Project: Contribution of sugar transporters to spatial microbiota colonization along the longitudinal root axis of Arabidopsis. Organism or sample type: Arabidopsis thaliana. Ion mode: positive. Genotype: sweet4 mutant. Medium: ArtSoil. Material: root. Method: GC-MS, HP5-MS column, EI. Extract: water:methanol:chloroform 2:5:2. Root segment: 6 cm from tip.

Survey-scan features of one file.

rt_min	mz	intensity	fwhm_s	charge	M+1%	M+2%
9.91	141.1	3.1e3	2	-	-	-
9.91	154.1	2.7e3	2	-	-	-
9.91	173.0	2.4e3	2	-	-	-
9.91	83.1	6.1e3	2	-	-	-
9.91	198.2	3.7e3	1	-	-	-
9.91	228.1	7.3e3	1	1	21	-
9.91	89.0	4.9e3	2	-	-	-
9.91	157.0	3.7e3	2	-	-	-
9.93	142.1	3.9e3	2	-	-	-
9.95	174.0	3.9e3	1	-	-	-
9.96	96.0	2.5e3	2	-	-	-
9.98	181.1	2.9e3	2	-	-	-
9.98	153.0	2.7e3	2	-	-	-
9.98	156.1	2.7e3	2	-	-	-
9.99	337.1	3.5e3	1	1	37	-
9.99	158.0	4.0e3	2	-	-	-
9.99	157.0	2.4e3	2	-	-	-
9.99	267.0	2.1e4	1	1	26	17
9.99	261.1	5.1e3	2	1	28	17
9.99	205.0	3.6e3	2	-	-	-
9.99	445.1	3.4e3	1	1	38	-
9.99	355.1	2.0e4	1	1	34	24
9.99	443.2	1.1e4	2	1	46	-
9.99	191.0	8.4e3	2	-	-	-
9.99	207.0	6.7e3	2	1	24	17
9.99	339.0	3.3e3	2	1	36	-
9.99	265.0	2.5e3	1	1	30	-
10.00	239.1	4.7e3	2	1	20	15
10.00	254.1	3.6e3	2	-	-	-
10.01	146.1	4.4e3	2	-	-	-
10.03	145.1	1.6e4	2	-	-	-
10.03	72.1	1.3e4	2	-	-	-
10.03	114.1	9.1e3	2	-	-	-
10.03	111.1	6.6e3	2	1	16	29
10.03	128.1	6.5e3	2	-	-	-
10.03	143.1	6.2e3	2	-	-	-
10.03	71.0	3.0e3	5	-	-	-
10.03	219.0	2.8e3	1	-	-	-
10.03	95.0	2.8e3	2	-	-	-
10.04	303.2	2.7e3	1	1	21	-
10.04	169.0	2.5e3	2	-	-	-
10.05	243.1	2.7e3	1	-	-	-
10.05	139.0	3.6e3	2	-	-	-
10.05	213.0	3.4e3	2	-	-	-
10.06	174.0	2.8e3	2	-	-	-
10.06	181.1	2.4e3	2	-	-	-
10.07	220.1	1.3e4	2	1	22	9
10.07	154.1	4.4e3	2	-	-	-
10.07	102.0	3.2e3	2	-	-	-
10.07	83.0	2.5e3	2	-	-	-
10.08	129.0	8.1e3	2	-	-	-
10.08	141.0	4.5e3	2	-	-	-
10.08	159.0	4.6e3	1	-	-	-
10.08	104.0	3.9e3	2	-	-	-
10.08	97.1	2.9e3	2	-	-	-
10.12	144.0	5.5e3	2	-	-	-
10.12	205.1	2.7e3	2	-	-	-
10.12	189.0	2.6e3	2	-	-	-
10.13	129.0	4.3e3	2	-	-	-
10.13	143.0	3.9e3	2	-	-	-
10.14	97.0	2.5e3	2	-	-	-
10.14	219.1	3.7e3	2	-	-	-
10.15	103.0	8.0e3	3	-	-	-
10.15	229.0	2.6e3	2	1	23	-
10.17	114.1	6.3e3	2	-	-	-
10.20	373.1	1.4e4	2	1	33	17
10.21	61.0	2.7e3	3	-	-	-
10.21	129.1	3.0e3	2	-	-	-
10.22	130.0	2.3e4	2	-	-	-
10.22	117.0	1.6e4	2	1	16	-
10.22	116.1	1.4e4	2	-	-	-
10.22	234.1	4.2e3	1	1	19	-
10.22	100.0	3.2e3	3	-	-	-
10.22	144.0	3.1e3	2	-	-	-
10.22	70.0	2.8e3	2	-	-	-
10.22	245.0	7.1e3	1	-	-	-
10.22	202.0	2.7e3	2	-	-	-
10.24	102.0	2.6e3	3	-	-	-
10.25	218.1	4.7e3	2	1	25	-
10.27	228.0	3.4e3	2	1	20	-
10.27	210.9	2.8e3	2	1	19	15
10.29	290.1	7.9e3	2	1	33	13
10.29	86.0	5.2e3	2	-	-	-
10.29	100.0	4.2e3	2	-	-	-
10.32	185.1	2.4e3	2	-	-	-
10.32	129.1	2.8e3	2	-	-	-
10.35	133.0	7.3e3	2	-	-	-
10.37	142.1	3.5e3	2	-	-	-
10.38	129.0	3.6e3	2	-	-	-
10.39	70.1	3.4e3	2	-	-	-
10.43	257.0	3.2e3	2	-	-	-
10.45	142.0	3.9e3	2	-	-	-
10.46	243.1	1.9e4	2	1	23	12
10.49	156.0	3.4e3	2	-	-	-
10.51	117.0	8.4e3	2	-	-	-
10.51	132.0	3.8e3	2	-	-	-
10.51	229.2	9.4e3	2	1	19	13
10.51	129.0	3.3e3	3	-	-	-
10.54	142.0	3.8e3	2	-	-	-
10.57	115.0	2.8e3	4	-	-	-
